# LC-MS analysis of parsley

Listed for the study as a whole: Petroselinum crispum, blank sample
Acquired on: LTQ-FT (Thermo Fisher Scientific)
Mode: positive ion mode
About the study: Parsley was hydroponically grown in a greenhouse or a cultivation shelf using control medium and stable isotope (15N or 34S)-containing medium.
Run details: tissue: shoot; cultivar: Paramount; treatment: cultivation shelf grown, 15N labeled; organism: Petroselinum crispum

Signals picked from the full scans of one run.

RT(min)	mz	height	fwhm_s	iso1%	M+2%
13.02	707.2237	2.2e4	35	29	-
13.02	361.1481	1.5e4	24	-	-
13.05	458.1882	3.3e4	12	38	-
13.05	613.8768	1.5e4	18	-	-
13.05	363.0629	1.5e4	20	-	-
13.08	504.1936	1.3e5	22	-	-
13.08	342.1401	1.1e5	20	-	-
13.08	527.1217	2.1e4	22	18	-
13.11	505.1906	3.5e4	18	15	-
13.15	867.2403	1.2e5	29	24	6
13.15	469.1898	1.1e5	8	7	-
13.15	684.2576	6.9e4	27	18	-
13.15	846.3119	1.7e4	27	-	-
13.18	593.1939	7.2e4	13	17	-
13.18	885.2501	7.0e4	21	-	-
13.18	1047.3043	6.3e4	19	34	12
13.18	1026.3762	1.7e4	31	32	-
13.18	864.3222	1.5e4	37	32	-
13.22	594.2616	8.7e4	11	14	-
13.22	252.1446	3.8e4	13	-	-
13.26	1065.3130	9.0e4	21	29	10
13.26	1044.3851	2.3e4	25	33	-
13.29	783.2169	7.5e4	19	22	5
13.29	193.0707	5.8e4	9	-	-
13.29	263.0165	3.2e4	6	-	-
13.29	883.2577	2.8e4	24	61	-
13.33	738.1509	9.6e4	28	19	5
13.33	712.1992	3.8e4	28	50	-
13.33	541.1415	3.1e4	35	38	-
13.33	900.2053	1.7e4	19	33	13
13.36	249.0373	1.7e4	10	-	-
13.43	231.0267	4.2e4	13	6	6
13.47	630.1081	7.8e4	15	16	4
13.47	588.0981	5.4e4	19	6	-
13.47	601.1556	2.1e4	15	22	-
13.47	291.0476	1.9e4	17	-	-
13.47	645.1273	1.7e4	15	20	-
13.47	607.1714	1.6e4	13	19	-
13.47	265.0145	1.5e4	11	-	-
13.50	1029.3762	2.3e4	15	38	13
13.50	725.2336	2.0e4	15	33	-
13.54	644.0875	1.7e4	16	21	-
13.58	461.1994	1.8e4	14	16	-
13.62	573.2285	2.2e4	14	20	-
13.62	576.0987	1.5e4	33	38	-
13.65	242.0872	2.8e4	21	6	-
13.65	751.0614	2.3e4	20	21	-
13.69	325.1129	5.4e4	9	-	-
13.69	487.0695	3.4e4	14	11	-
13.73	581.1510	3.7e4	11	18	-
13.77	606.1085	3.2e4	9	-	-
13.77	649.1583	1.8e4	9	-	-
13.81	607.1169	2.1e4	11	-	-
13.81	445.1131	2.0e4	9	-	-
13.81	307.0426	1.8e4	11	-	-
13.84	257.0786	1.3e5	6	-	-
13.84	522.2029	1.0e5	8	-	-
13.84	475.0743	9.1e4	6	-	-
13.84	385.1341	8.4e4	8	-	-
13.84	459.1109	5.6e4	6	-	-
13.84	885.2474	4.1e4	6	-	-
13.84	228.1079	2.3e4	6	-	-
13.84	351.0689	2.0e4	8	-	-
13.84	513.1217	1.9e4	36	-	-
13.84	367.1002	1.7e4	9	-	-
13.88	683.1426	9.0e4	11	24	-
13.88	643.1477	7.3e4	8	18	-
13.88	638.2136	7.0e4	7	18	-
13.88	419.1315	6.2e4	8	-	-
13.88	624.2344	4.7e4	5	-	-
13.88	662.2138	4.0e4	5	-	-
13.88	263.0529	3.8e4	8	-	-
13.88	369.1523	3.6e4	11	-	-
13.88	463.1969	2.7e4	8	-	-
13.88	316.1602	2.4e4	8	-	-
13.88	475.1660	2.0e4	11	-	-
13.88	641.2497	1.7e4	8	-	-
13.91	177.0395	1.1e5	7	-	-
13.91	670.0983	1.1e5	7	-	-
13.91	352.0585	8.8e4	7	-	-
13.91	339.0922	8.6e4	11	12	-
13.91	377.0481	6.3e4	13	-	-
13.91	336.0516	5.0e4	9	-	-
13.91	361.0532	3.0e4	15	-	-
13.91	973.2344	3.0e4	5	-	-
13.91	637.2187	2.7e4	7	-	-
13.91	299.1338	2.6e4	9	-	-
13.91	581.5424	2.5e4	13	-	-
13.91	597.2604	2.5e4	9	-	-
13.91	649.9558	2.3e4	17	-	-
13.91	690.5765	2.2e4	17	-	-
13.91	526.1593	2.1e4	13	-	-
13.91	305.0270	2.1e4	15	-	-
13.91	407.0821	2.1e4	7	-	-
13.91	669.1014	1.6e4	7	-	-
13.91	323.0974	1.6e4	9	-	-
13.91	502.2435	1.5e4	17	-	-
13.93	619.1410	9.9e4	9	20	-
13.93	310.0744	8.0e4	9	-	-
13.93	485.0987	7.8e4	9	11	-
